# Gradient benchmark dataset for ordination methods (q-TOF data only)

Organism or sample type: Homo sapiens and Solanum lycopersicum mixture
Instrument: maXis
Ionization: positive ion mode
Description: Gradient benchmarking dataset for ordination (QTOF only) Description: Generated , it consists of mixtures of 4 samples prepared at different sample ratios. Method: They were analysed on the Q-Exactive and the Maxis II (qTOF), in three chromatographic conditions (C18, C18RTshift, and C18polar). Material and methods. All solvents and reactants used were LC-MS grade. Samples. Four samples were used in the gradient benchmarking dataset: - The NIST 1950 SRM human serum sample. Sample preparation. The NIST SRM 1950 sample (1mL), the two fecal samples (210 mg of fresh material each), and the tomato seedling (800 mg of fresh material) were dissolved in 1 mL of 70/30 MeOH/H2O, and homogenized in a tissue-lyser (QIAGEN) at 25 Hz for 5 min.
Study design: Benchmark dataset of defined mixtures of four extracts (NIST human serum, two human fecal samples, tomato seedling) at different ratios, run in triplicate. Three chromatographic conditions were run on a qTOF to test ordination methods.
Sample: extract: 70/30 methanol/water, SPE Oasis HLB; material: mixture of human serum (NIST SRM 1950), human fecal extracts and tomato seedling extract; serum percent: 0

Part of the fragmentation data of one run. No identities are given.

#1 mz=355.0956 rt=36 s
strong	163.0381
medium	135.0426,145.0266,117.0316
weak	164.0420,107.0469,89.0352

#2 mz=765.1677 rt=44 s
strong	463.1409
medium	464.1441,331.0966
weak	602.0214,677.9613,721.9583,463.0530,325.0363,465.1535,303.0474,622.0245,229.0687,332.1073,598.0243,632.1076,695.9830,443.0310,505.0782

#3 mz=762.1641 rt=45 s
strong	463.1446
medium	303.0470,464.1434
weak	331.1107,677.9719,324.0293,445.1421,129.0545,602.0291,325.0377,243.0098,695.9537,85.0293,317.0829,721.9544,463.0853,219.0186,649.1087

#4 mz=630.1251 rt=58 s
strong	303.0480,331.0999
medium	395.0291,377.0201,219.0170,503.0527,304.0540,237.0262,201.0033,485.0353,419.0369,324.0272
weak	185.0106,325.0315,245.0351,504.0640,203.0208,341.0005

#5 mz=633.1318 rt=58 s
strong	633.1409,331.1001
medium	303.0500,377.0184,324.0215
weak	325.0280,622.0287,395.0291,332.1029,201.0068,219.0181,631.0981,304.0575,177.0068,419.0272,503.0585,185.0111,487.0881

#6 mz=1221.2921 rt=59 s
strong	303.0494
medium	304.0529,465.1013
weak	466.1063,305.0538

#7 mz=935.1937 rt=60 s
strong	303.0496
medium	649.1060,631.0976,304.0549,650.1099,630.1354,129.0533
weak	630.6374,503.0472,651.1103,419.0236,347.0629,219.0168,365.0798,395.0280,465.0982,476.0804,177.0099

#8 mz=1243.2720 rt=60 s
strong	633.1427
medium	634.1460,303.0508
weak	635.1458,629.0552,649.1078,304.0504,331.1013,650.1124,952.1636,465.0993,631.0956

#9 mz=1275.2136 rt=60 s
strong	519.0231,658.0013
medium	665.0803,659.0093,520.0245,521.0318,666.0837,660.0084,633.1403
weak	503.0271,518.0168,303.0509,416.9900,363.0364,667.0913,517.0275,656.0078,657.9340

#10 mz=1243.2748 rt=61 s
strong	633.1430
medium	634.1469,303.0484
weak	629.0559,635.1453,633.0610,331.0998,649.1005,630.0648

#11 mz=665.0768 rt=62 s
strong	622.0289
medium	519.0261,388.9528,392.9854,540.0162,623.0377,452.9958,374.9773
weak	391.9845,520.0226,416.9916,428.9887,358.0362,415.9807,518.0281,441.9957,430.9924,427.9781

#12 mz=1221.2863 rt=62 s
strong	303.0496
medium	304.0509,465.1040
weak	305.0548,129.0495,466.1045,633.1401

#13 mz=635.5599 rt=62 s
strong	633.1436,331.0987,622.0330,303.0522
medium	332.1013,377.0222,395.0280,324.0253,325.0379,623.0359,304.0531,219.0181
weak	359.0047,201.0047,378.0182,326.0364,333.1053,419.0270

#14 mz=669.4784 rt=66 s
strong	622.0313
medium	602.0269,540.0024,623.0349
weak	603.0267,641.0068,261.0374,373.0422,621.9341,333.9536,558.0237,622.0993,519.9985

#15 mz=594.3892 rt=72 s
strong	576.3907
medium	255.2089,577.3940,435.2748,436.2758
weak	256.2144,161.1322,578.3925,147.1169,273.2186,149.0955,547.3657,159.1160,145.0490,574.3666,163.1106,140.1088,287.0546

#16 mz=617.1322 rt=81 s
strong	331.0974,540.0061
medium	331.9474,185.0427,335.1638,558.0310,287.0571,339.2259,309.0341,336.1764,415.9703,475.9923,332.1170,471.0808,393.9850,248.9835
weak	295.0964,347.0670

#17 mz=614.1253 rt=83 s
strong	331.1010,287.0534
medium	303.0508,219.0152,361.0170,403.0294,309.0374,288.0550,347.0637,379.0228,185.0387,308.0310,237.0285
weak	471.0470,488.0554,287.0141,161.0142,380.0303

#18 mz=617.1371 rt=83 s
strong	617.1450,331.0982
medium	287.0544,309.0352,540.0090
weak	332.1080,413.9783,361.0253,201.0031,219.0169,288.0514,308.0256,558.0139,393.9660,185.0391,403.0326,475.9978,477.9898

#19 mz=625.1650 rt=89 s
strong	622.0287
medium	623.0317,540.0048
weak	477.9893,558.0162,541.0096,393.9695,475.9945,455.9871,413.9775,415.9721,331.9532,351.9605

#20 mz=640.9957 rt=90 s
strong	602.0242
medium	540.0072,603.0256,582.0089
weak	622.0176,637.9701,641.0025,562.0037,247.9371,270.9744,518.0201,337.1991,577.9662,186.9668,236.0292,599.9590

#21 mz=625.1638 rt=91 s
strong	622.0286
medium	623.0317,540.0058
weak	477.9897,558.0170,393.9703,541.0083,475.9942,455.9868,331.9548,413.9754,415.9751,317.0639

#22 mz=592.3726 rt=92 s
strong	574.3713,576.3886
medium	575.3790,287.0566,577.3897
weak	574.3151,433.2546,281.2272,251.1792,112.0739,161.1316,255.2082,556.3796,140.1031

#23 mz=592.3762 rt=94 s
strong	576.3898,574.3715
medium	575.3765,577.3929,253.1951,112.0731,251.1776,287.0543,255.2089,592.3773,271.2017
weak	433.2663,135.1149,574.2800,578.3983,215.1823,436.2796,435.2837

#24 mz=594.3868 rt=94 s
strong	576.3886
medium	577.3930,574.3723
weak	112.0754,255.2096,575.3746,578.3981,253.1966,287.0534,592.3781,124.1108,271.2063

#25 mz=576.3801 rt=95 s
strong	277.0033,112.0729,255.2077,339.2242,337.2003,414.3279
medium	335.1627,311.1853,198.9635,321.2136,234.9879,312.9931,124.1102,379.0244,341.8083

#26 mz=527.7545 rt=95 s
strong	414.3350
medium	415.3291,112.0736,97.0260
weak	416.3458,115.0370,254.1982,414.2477,133.0468,273.2175,85.0227,432.3503,166.1053,185.1664,176.0462,90.9843,145.0485,99.0416

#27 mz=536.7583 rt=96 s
strong	527.7639,528.2653
medium	112.0738,414.3360,528.7691
weak	529.2664,415.3415,479.1363,527.2598,124.1099,145.0479,461.7422,255.2082,526.7565,97.0268,115.0370,147.1176,161.1309

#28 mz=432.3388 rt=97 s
strong	414.3359
medium	415.3391,112.0746
weak	161.1309,273.2225,255.2103,416.3419,84.0804,107.0852,412.3087,124.1096

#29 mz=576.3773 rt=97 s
strong	112.0736
medium	414.3359,255.2086,234.9894,276.9976,124.1093,379.0253,339.2232,121.0980,100.0748,161.1297,84.0767,337.1955,256.2149,147.1127,313.0080,415.3242,381.0595

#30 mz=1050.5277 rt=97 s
strong	1032.5367
medium	1033.5409,1034.5421
weak	1030.5155,622.0375,576.4024,412.3151,1035.5519,1031.5304,1048.5356,414.3325

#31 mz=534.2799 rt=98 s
strong	527.7645,528.2625
medium	112.0742,414.3356,528.7693,415.3370,124.1115
weak	479.1352,145.0477,97.0288,147.1148,456.1972,526.7501,161.1281,115.0349,416.3374,253.1938,255.2112

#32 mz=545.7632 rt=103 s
strong	161.1322,457.7096
medium	255.2118,145.0474,527.7672,457.2024,414.3365,432.3466,528.2614,115.0364,273.2204,528.7625,97.0258,85.0653,107.0870,458.2219,121.0975,435.2803

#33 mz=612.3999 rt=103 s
strong	576.3900
medium	255.2128,577.3951,435.2708,594.3989,256.2133,273.2220
weak	595.4053,436.2757,303.0477,578.3922,159.1143,147.1172,145.1048,161.1277,576.2906,180.1406,547.3604

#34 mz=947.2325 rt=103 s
strong	303.0494,207.0639,603.1132,507.0955
medium	621.1279,639.1327,167.0287,508.0927,275.0911,604.1125,321.0976,304.0495,479.0903,397.0613,208.0689,175.0376
weak	640.1419,305.0567

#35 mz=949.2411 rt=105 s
strong	303.0504,207.0648
medium	507.0943,167.0334,639.1411,321.0985,275.0908,304.0485
weak	603.1107,621.1188,97.0275,303.0898,479.0928,622.1270,508.0911,219.0644,175.0370,604.1136

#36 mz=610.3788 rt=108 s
strong	592.3841
medium	255.2101,593.3812,435.2729,273.2191,463.0867,545.3530,319.0438,303.0513,183.1110
weak	436.2804,161.1324,594.3943,256.2142,147.1174,464.0966,178.1171,153.0106

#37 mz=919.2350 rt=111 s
strong	303.0487
medium	177.0539,291.0877,304.0539,167.0307
weak	245.0810,178.0591,292.0922,97.0277,309.0971,273.0743,145.0269,189.0901,302.9900,305.0544,227.0713,217.0854,465.0961

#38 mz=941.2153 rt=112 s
strong	639.1917
medium	640.2023,177.0541,303.0489
weak	641.1959,615.1058,540.0686,189.0832,487.0785,633.1388,665.0811

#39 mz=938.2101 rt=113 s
strong	639.1900,177.0540
medium	303.0452,640.1929,291.0869,493.1220
weak	331.0937,178.0601,245.0811,129.0571,229.0648,304.0522,365.0779,674.9933,324.0217,337.2044,495.0712,578.0152

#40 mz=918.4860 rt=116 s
strong	303.0484,177.0537
medium	304.0539,291.0881
weak	97.0272,245.0791,167.0352,345.0569,133.0523,309.0904,622.0223,900.4752,227.0616,145.0281,558.0621,686.9191,448.4499,432.1950

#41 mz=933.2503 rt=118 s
strong	287.0546,207.0650
medium	275.0915,167.0335,288.0603,321.0981
weak	208.0687,175.0386,289.0600,339.1035,219.0615,449.1166,303.0927,276.0917,275.0496,97.0228,257.0812

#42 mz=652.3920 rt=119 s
strong	592.3848
medium	255.2093,593.3888,574.3725,545.3422,634.3965,546.3589,435.2765,575.3755,256.2170,165.0910
weak	594.3901,161.0957,635.4015,161.1333,273.2215,147.1158,394.3158

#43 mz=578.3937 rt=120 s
strong	255.2098
medium	560.3919,576.3897,161.1318,435.2734,256.2132,561.3998
weak	273.2194,147.1159,436.2770,114.0910,145.0994,159.1174,253.1973,135.1162,173.1300,416.3524,126.1272

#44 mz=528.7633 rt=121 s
strong	528.7709
medium	416.3533,457.2064
weak	161.1307,519.7637,255.2111,520.2697,457.7045,417.3550,145.0486,126.1274,127.0375,147.1147,479.1371,520.7698,97.0260,162.1339,256.2138

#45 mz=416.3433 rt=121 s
strong	161.1311,273.2197,398.3419
medium	255.2114,274.2234,399.3462,162.1337,147.1159,114.0894,126.1270
weak	414.3362,159.1161,256.2087,199.1474,135.1172,107.0816,145.0993,109.1014

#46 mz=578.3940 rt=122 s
strong	255.2103,560.3934
medium	161.1311,435.2736,561.3981,256.2131,273.2214,114.0897,576.3884,147.1148
weak	436.2778,159.1156,124.1092,126.1240,162.1346,135.1182,416.3511,145.0475

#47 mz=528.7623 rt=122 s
strong	416.3522,457.2031
medium	255.2105,161.1323,417.3542,519.7653,520.2664,115.0383,147.1158,479.1389,457.7119,145.0489,127.0357,520.7719,273.2229,114.0920,126.1264,124.1103

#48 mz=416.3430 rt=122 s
strong	161.1315,273.2212,255.2106,398.3430
medium	414.3381,399.3440,256.2215,159.1162,274.2236,126.1259,147.1166,114.0882,119.0841,151.1186
weak	91.0565,145.0993,173.1317,167.0714

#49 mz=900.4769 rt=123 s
strong	287.0554,255.2110
medium	177.0539,414.3391,163.0605,303.0505,396.3262,595.1140,256.2090,415.3375,145.0488,291.0900,622.0270,142.1233,97.0226
weak	85.0276,274.2224,117.0289

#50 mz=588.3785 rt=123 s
strong	570.3737,253.1949,558.0172
medium	571.3864,136.1096,255.2115,475.9986,157.0973,177.0508,97.0276,568.3641,586.0370,138.1156,271.1980,254.1931,394.9851

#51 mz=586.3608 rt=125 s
strong	568.3597,136.1098
medium	569.3627,134.0956,253.1935,570.3755,558.0207,157.0995
weak	254.2020,388.2982,406.3061,137.1115,121.0935,145.1016,271.2029,255.2132,97.0277,455.9861

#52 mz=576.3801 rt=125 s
strong	576.3876
medium	255.2095
weak	256.2130,161.1311,396.3240,435.2706,273.2211,414.3392,147.1137,142.1206,159.1165,573.3602,173.1292,140.1052,436.2703,145.0488,560.3932,145.1014

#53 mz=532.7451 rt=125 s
strong	134.0943
medium	136.1108,140.1062,523.7604,253.1945,135.0980,406.3132,424.3227,97.0262
weak	157.0992,524.2451,133.1001,161.1291,145.1006,426.3297,425.3137,524.7478,388.2941

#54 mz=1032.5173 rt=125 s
strong	255.2084,414.3358,396.3262
medium	145.0485,273.2199,163.0595,1029.5026,1028.5148,415.3357,127.0388,576.3991,1030.5150,435.2641,115.0367,142.1194,256.2114,295.0972,241.0753

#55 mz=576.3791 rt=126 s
strong	255.2099
medium	256.2130,161.1300,435.2746,414.3337,396.3250,147.1164,273.2203,142.1226
weak	145.0999,145.0487,415.3362,119.0826,105.0686,135.1154,173.1319,91.0352,149.1296

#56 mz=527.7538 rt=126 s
strong	161.1320,414.3386,255.2105,457.2047
medium	97.0269,115.0388,105.0677,142.1198,162.1331,396.3279,119.0862,457.7141,93.0673,127.0344,147.1154,416.3497,415.3405,145.0498

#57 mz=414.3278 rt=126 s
strong	255.2085,273.2226,161.1314
medium	142.1202,412.3206,396.3422,274.2262,168.1364,112.1076,265.1108,398.3492,337.2012,147.1122,123.1163,129.0583,253.1956,256.2132

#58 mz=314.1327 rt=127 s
strong	177.0543,145.0269
medium	121.0643,117.0319,149.0585,103.0525
weak	178.0571,122.0658,93.0691,91.0519,89.0360,146.0309,144.0380

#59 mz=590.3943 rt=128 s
strong	588.3892,255.2103,570.3808,140.1070
medium	571.3832,136.1111,574.3738,435.2728,161.1315,572.3880,134.0950,256.2126,575.3724,147.1154
weak	273.2221,159.1169,138.1244,253.1894

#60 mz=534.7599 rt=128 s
strong	134.0954
medium	136.1109,140.1040,161.1312,524.7582,145.0475,479.1360,255.2131,525.2640,527.2524,164.1063
weak	135.1008,273.2216,329.0870,127.0381,457.2077,457.7053,526.7650
